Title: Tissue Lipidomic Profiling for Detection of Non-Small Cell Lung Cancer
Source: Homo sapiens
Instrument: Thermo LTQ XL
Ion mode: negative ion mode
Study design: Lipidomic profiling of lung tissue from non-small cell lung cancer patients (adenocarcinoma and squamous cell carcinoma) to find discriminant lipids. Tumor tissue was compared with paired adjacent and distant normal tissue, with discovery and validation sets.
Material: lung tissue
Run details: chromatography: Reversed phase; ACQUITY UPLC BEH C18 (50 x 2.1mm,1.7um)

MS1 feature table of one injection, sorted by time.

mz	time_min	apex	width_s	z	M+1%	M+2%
859.535	5.46	1.2e6	17	1	56	15
112.984	5.63	9.6e6	8	-	-	-
112.984	5.69	1.0e7	9	-	-	-
850.561	5.69	3.8e6	13	1	57	22
544.450	5.85	5.8e5	17	1	36	28
771.519	5.87	2.7e6	18	1	44	-
745.503	5.87	1.7e6	17	-	-	-
622.467	5.89	6.9e6	13	1	35	8
554.479	5.91	3.3e6	13	1	34	10
747.567	5.93	5.2e7	13	1	45	11
750.530	5.93	5.5e6	13	1	44	12
815.554	5.93	1.6e6	11	1	41	13
687.543	5.93	1.1e6	15	1	50	12
906.617	6.00	9.9e5	15	1	58	24
746.512	6.02	1.8e6	16	-	-	-
762.508	6.06	3.1e6	13	1	50	-
571.469	6.06	8.6e5	22	-	-	-
648.483	6.07	8.2e6	13	1	40	9
580.495	6.07	4.9e6	15	1	43	8
597.485	6.07	1.8e6	12	1	37	10
570.466	6.07	1.3e6	10	-	-	-
764.523	6.07	1.2e6	12	1	45	26
747.518	6.09	2.6e6	17	1	39	10
773.582	6.09	6.9e5	16	1	44	13
720.498	6.11	1.2e6	14	1	57	-
826.561	6.13	2.1e7	16	1	51	-
788.524	6.15	9.8e5	14	1	52	-
112.984	6.17	8.9e6	15	-	-	-
112.984	6.24	9.5e6	9	-	-	-
776.546	6.24	6.7e6	22	1	45	12
852.577	6.24	5.2e6	14	1	52	15
773.534	6.24	5.0e6	25	1	47	14
834.530	6.33	4.4e6	17	-	-	-
802.562	6.39	3.5e7	16	1	50	14
744.564	6.48	6.0e5	12	1	45	14
828.577	6.54	1.0e7	28	1	50	14
738.509	6.54	4.4e6	15	1	44	12
749.582	6.56	3.9e6	18	1	46	11
835.534	6.56	2.9e6	31	-	-	-
885.551	6.64	2.5e7	16	1	52	16
764.522	6.66	2.9e6	13	1	48	12
112.984	6.68	4.8e6	7	-	-	-
568.495	6.75	2.2e6	15	1	42	8
173.008	6.75	2.1e6	51	-	-	-
760.514	6.75	2.1e6	20	1	49	-
585.485	6.75	9.0e5	16	1	47	10
636.483	6.75	7.4e5	12	1	36	9
112.984	6.78	4.4e6	13	-	-	-
721.503	6.78	2.9e6	15	1	47	13
126.904	6.78	7.9e5	22	-	-	-
761.582	6.78	7.8e5	17	1	40	11
746.514	6.80	7.2e6	17	-	-	-
810.567	6.80	3.0e6	15	1	48	-
279.089	6.80	1.1e6	66	-	-	-
191.019	6.82	7.0e6	34	1	7	-
810.530	6.82	6.4e6	16	1	50	15
764.548	6.82	8.5e5	11	1	46	10
836.541	6.86	1.5e6	34	1	43	14
747.518	6.90	1.2e7	19	1	42	-
714.509	6.90	3.1e6	17	1	47	12
772.529	6.90	1.3e6	20	-	-	-
861.550	6.92	3.0e6	20	1	51	15
836.583	6.92	6.8e5	18	1	53	-
790.564	6.94	6.7e5	22	1	46	15
797.534	6.98	7.2e5	17	1	53	16
224.803	6.98	5.9e5	45	-	-	-
740.524	7.00	3.7e6	17	1	45	11
126.904	7.00	8.3e5	26	-	-	-
773.534	7.05	4.2e6	36	1	43	-
112.984	7.11	5.1e6	13	-	-	-
786.530	7.14	4.7e6	26	1	47	13
812.581	7.14	2.5e6	17	1	51	-
786.567	7.18	6.9e5	16	1	48	-
838.597	7.22	2.3e6	16	1	52	14
112.984	7.24	6.3e6	10	-	-	-
217.048	7.24	9.7e5	69	-	-	-
816.577	7.33	8.2e5	18	1	53	14
904.593	7.39	1.3e6	15	1	51	16
854.592	7.39	1.1e6	23	1	50	16
878.593	7.39	9.9e5	16	1	55	-
722.515	7.41	3.0e7	17	1	46	12
1064.631	7.43	8.7e5	22	1	60	21
887.564	7.46	1.1e6	16	1	42	15
748.529	7.52	1.0e7	21	1	50	13
788.582	7.52	8.3e5	17	1	52	12
112.984	7.54	6.6e6	18	-	-	-
404.105	7.54	6.7e5	44	1	17	-
836.545	7.61	7.5e5	21	1	54	25
812.546	7.65	2.4e6	19	1	48	13
582.511	7.73	3.1e7	17	1	39	9
536.504	7.73	8.6e5	16	1	40	10
778.562	7.77	3.8e7	16	1	48	13
650.499	7.79	2.0e7	21	1	40	8
572.482	7.79	3.3e6	16	1	42	31
775.598	7.79	3.2e6	17	1	47	15
599.501	7.79	2.9e6	20	-	-	-
698.514	7.85	2.3e6	16	1	41	13
600.504	7.85	1.3e6	18	-	-	-
621.522	7.85	1.0e6	18	1	42	11
804.577	7.90	3.2e7	22	1	50	14
790.540	7.92	2.1e6	14	1	51	25
775.550	7.92	1.7e6	15	1	49	15
854.592	7.98	8.5e6	21	1	55	16
112.984	7.98	7.7e6	24	-	-	-
608.527	7.98	1.0e6	20	1	45	-
676.514	7.98	9.8e5	19	1	46	9
766.540	7.98	6.0e5	21	1	53	-
838.561	8.25	1.6e6	18	1	45	16
830.593	8.36	1.8e7	21	1	50	15
112.984	8.38	9.7e6	38	-	-	-
736.530	8.44	1.4e6	20	1	48	13
716.524	8.50	4.2e6	18	1	42	11
295.065	8.50	2.7e6	39	-	-	-
652.514	8.52	3.1e6	11	1	41	10
132.867	8.52	7.6e5	5	-	-	-
584.527	8.54	3.9e6	18	1	39	8
766.540	8.59	1.2e7	18	1	49	14
863.566	8.59	1.4e6	25	1	48	-
601.517	8.67	8.9e5	24	1	38	-
788.546	8.74	2.7e7	24	1	48	13
814.561	8.74	8.0e5	42	1	55	15
191.019	8.76	9.4e6	27	1	7	2
762.566	8.76	1.5e6	22	1	46	-
381.085	8.76	1.1e6	18	1	15	-
173.008	8.78	2.2e6	45	1	8	1
279.089	8.83	1.3e6	49	-	-	-
126.904	8.85	9.6e5	98	-	-	-
596.527	8.91	6.8e5	19	1	39	-
774.545	8.93	2.7e6	18	-	-	-
788.580	8.93	6.5e5	17	1	45	-
775.550	8.95	4.7e6	21	1	44	-
856.608	8.95	1.5e6	21	1	52	14
750.545	8.97	3.5e6	21	1	51	-
742.540	9.01	5.2e6	24	1	47	13
112.984	9.06	5.1e6	22	-	-	-
818.592	9.08	6.5e5	21	1	50	-
764.582	9.14	1.7e6	25	1	48	10
790.598	9.27	2.0e6	26	1	47	10
112.984	9.51	7.9e6	33	-	-	-
768.555	9.63	9.2e5	29	1	52	13
777.564	9.65	6.2e5	27	-	-	-
932.625	9.65	6.0e5	18	1	54	19
750.546	9.67	1.4e7	22	1	48	14
700.530	9.69	8.5e6	24	1	42	11
1092.662	9.69	6.0e5	31	1	63	26
726.545	9.82	1.7e6	46	1	43	-
404.105	9.91	1.8e6	47	1	14	4
377.086	9.95	1.1e6	53	1	13	34
112.984	10.06	8.5e6	27	-	-	-
806.593	10.14	4.5e6	21	1	49	13
610.542	10.20	3.3e6	21	1	45	10
803.629	10.20	2.7e6	22	1	51	14
627.533	10.20	1.0e6	25	1	37	9
600.514	10.20	6.4e5	22	1	45	31
678.530	10.22	2.7e6	23	1	44	11
794.571	10.33	9.8e5	22	1	57	17
832.609	10.35	9.2e6	28	1	52	15
855.661	10.35	4.1e6	33	1	52	17
112.984	10.43	9.3e6	23	-	-	-
636.558	10.47	5.8e5	23	1	46	11
829.645	10.53	1.1e6	37	-	-	-
112.984	10.55	9.6e6	9	-	-	-
704.546	10.55	6.4e5	27	-	-	-
744.556	11.11	7.6e6	25	1	48	12
842.592	11.27	6.6e5	35	1	52	15
816.577	11.44	8.4e5	35	-	-	-
778.578	11.64	1.5e6	23	1	50	14
112.984	11.93	1.2e7	132	-	-	-
341.125	12.20	5.8e5	210	1	16	-
121.039	12.22	5.9e5	350	-	-	-
377.086	12.24	2.0e6	122	1	14	33
248.960	12.30	1.3e6	77	1	5	-
404.105	12.32	3.1e6	115	-	-	-
728.561	12.53	2.1e6	27	1	44	12
126.904	12.65	1.1e6	127	-	-	-
455.102	12.77	3.5e6	106	-	-	-
112.984	13.02	1.0e7	6	-	-	-
112.984	13.08	9.7e6	24	-	-	-
706.561	13.25	3.9e6	12	1	46	10
655.564	13.25	8.0e5	20	1	44	-
628.545	13.25	6.4e5	12	1	39	36
638.574	13.29	5.0e6	16	1	43	11
831.661	13.31	1.1e7	21	1	52	-
758.593	13.31	1.1e7	13	1	49	14
707.595	13.31	2.8e6	15	1	42	-
680.576	13.31	2.1e6	14	-	-	-
690.605	13.33	2.4e7	13	1	48	12
681.580	13.33	1.6e6	16	1	54	22
857.677	13.35	1.9e7	37	1	56	-
732.577	13.35	2.6e6	14	1	51	12
925.664	13.35	6.1e5	42	1	62	-
664.590	13.37	6.7e6	12	1	44	10
654.561	13.37	6.3e5	13	-	-	-
854.674	13.45	2.9e6	9	1	56	18
788.545	13.45	1.4e6	49	-	-	-
772.586	13.47	8.7e5	9	1	50	12
798.603	13.47	6.0e5	12	1	41	-
828.658	13.48	2.0e6	8	1	53	19
859.686	13.50	4.2e6	22	1	45	13
870.624	13.50	9.0e5	13	1	44	16
173.008	13.52	5.9e5	29	-	-	-
844.608	13.54	3.9e6	10	1	50	14
833.670	13.54	2.0e6	30	1	49	17
640.589	13.54	7.5e5	8	1	40	12
789.549	13.54	6.6e5	50	-	-	-
871.695	13.56	1.2e6	16	1	62	21
750.545	13.56	5.9e5	38	1	56	-
678.605	13.58	3.0e6	13	1	46	12
710.633	13.58	1.1e6	8	1	42	11
760.607	13.58	1.1e6	8	1	52	-
845.677	13.60	7.2e6	8	1	54	15
746.593	13.60	1.4e6	10	1	44	13
778.619	13.60	1.0e6	7	1	45	12
652.589	13.62	1.7e6	7	1	41	10
720.577	13.62	7.6e5	7	1	52	11
877.702	13.62	6.1e5	9	1	58	15
371.137	13.74	5.1e6	27	1	15	-
756.592	13.74	7.5e5	10	1	42	-
377.086	13.76	3.4e6	12	1	15	31
404.105	13.76	2.6e6	13	1	15	4
370.140	13.76	1.2e6	27	-	-	-
1180.796	13.76	7.7e5	8	1	64	26
112.984	13.77	9.0e6	25	-	-	-
842.674	13.77	6.0e5	8	1	52	-
885.707	13.83	1.4e6	9	1	60	20
709.611	13.85	3.5e6	16	1	45	-
736.647	13.85	6.4e5	9	1	35	-
692.621	13.87	7.8e7	9	1	47	13
859.692	13.87	3.9e7	10	1	56	17
760.608	13.87	1.9e7	12	1	49	13
682.592	13.87	4.1e6	15	-	-	-
646.614	13.87	1.3e6	9	1	47	-
799.668	13.87	7.8e5	8	1	51	22
731.631	13.87	7.7e5	10	1	41	-
927.679	13.89	1.7e6	13	1	51	21
774.527	13.89	8.2e5	23	1	49	-
849.663	13.89	7.3e5	10	1	52	41
666.605	13.91	2.9e7	8	1	47	11
734.592	13.91	6.9e6	10	1	51	-
683.595	13.91	3.2e6	15	1	45	18
718.637	13.91	1.8e6	8	1	49	14
656.576	13.91	1.6e6	13	1	41	35
112.984	13.93	8.1e6	5	-	-	-
128.009	13.93	8.3e5	70	-	-	-
856.690	14.03	2.4e6	8	-	-	-
857.680	14.03	1.3e6	19	-	-	-
695.639	14.04	2.3e6	9	1	25	4
872.640	14.04	1.3e6	13	1	51	14
763.627	14.06	1.0e6	9	1	28	6
736.607	14.08	1.0e6	9	1	45	11
706.637	14.10	1.2e6	14	1	44	-
669.624	14.10	8.6e5	8	1	28	-
873.710	14.14	9.6e5	13	1	56	15
680.621	14.16	6.0e6	8	1	45	12
748.608	14.16	2.7e6	8	1	54	13
697.611	14.16	9.8e5	9	1	48	12
670.592	14.16	8.1e5	9	1	48	38
112.984	14.24	1.1e7	11	-	-	-
112.984	14.30	1.1e7	20	-	-	-
788.640	14.34	6.4e5	10	1	49	-
126.904	14.35	2.7e6	21	-	-	-
720.652	14.35	1.2e6	9	1	52	16
174.955	14.35	8.3e5	177	1	5	-
128.009	14.35	6.7e5	16	-	-	-
694.637	14.39	3.2e7	8	1	48	12
762.624	14.39	1.2e7	10	1	48	-
684.608	14.39	5.5e6	8	1	45	35
711.627	14.39	5.2e6	9	1	44	12
776.543	14.41	2.0e6	12	1	51	-
960.744	14.45	5.8e5	7	1	61	24
764.634	14.55	1.6e6	19	1	47	13
697.655	14.55	9.0e5	8	1	21	-
708.652	14.61	8.6e5	9	1	48	14
776.639	14.61	5.9e5	9	1	52	13
112.984	14.68	1.1e7	7	-	-	-
112.984	14.76	1.2e7	5	-	-	-
112.984	14.86	1.2e7	8	-	-	-
112.984	15.02	1.3e7	15	-	-	-
112.984	15.27	1.3e7	9	-	-	-
112.984	15.62	1.4e7	20	-	-	-
112.984	15.78	1.3e7	7	-	-	-
112.984	16.01	1.5e7	20	-	-	-
112.984	16.38	1.4e7	8	-	-	-
128.009	16.38	7.1e5	134	-	-	-
112.984	16.57	1.4e7	12	-	-	-
115.919	16.63	6.0e5	71	-	-	-
112.984	16.76	1.4e7	13	-	-	-
112.984	16.90	1.4e7	3	-	-	-
112.984	17.01	1.5e7	10	-	-	-
112.984	17.15	1.4e7	5	-	-	-
112.984	17.54	1.4e7	6	-	-	-
163.060	17.54	1.2e6	212	-	-	-
112.984	17.61	1.4e7	5	-	-	-
112.984	17.73	1.5e7	12	-	-	-
158.974	17.75	1.2e6	180	-	-	-
163.060	17.83	1.2e6	22	-	-	-
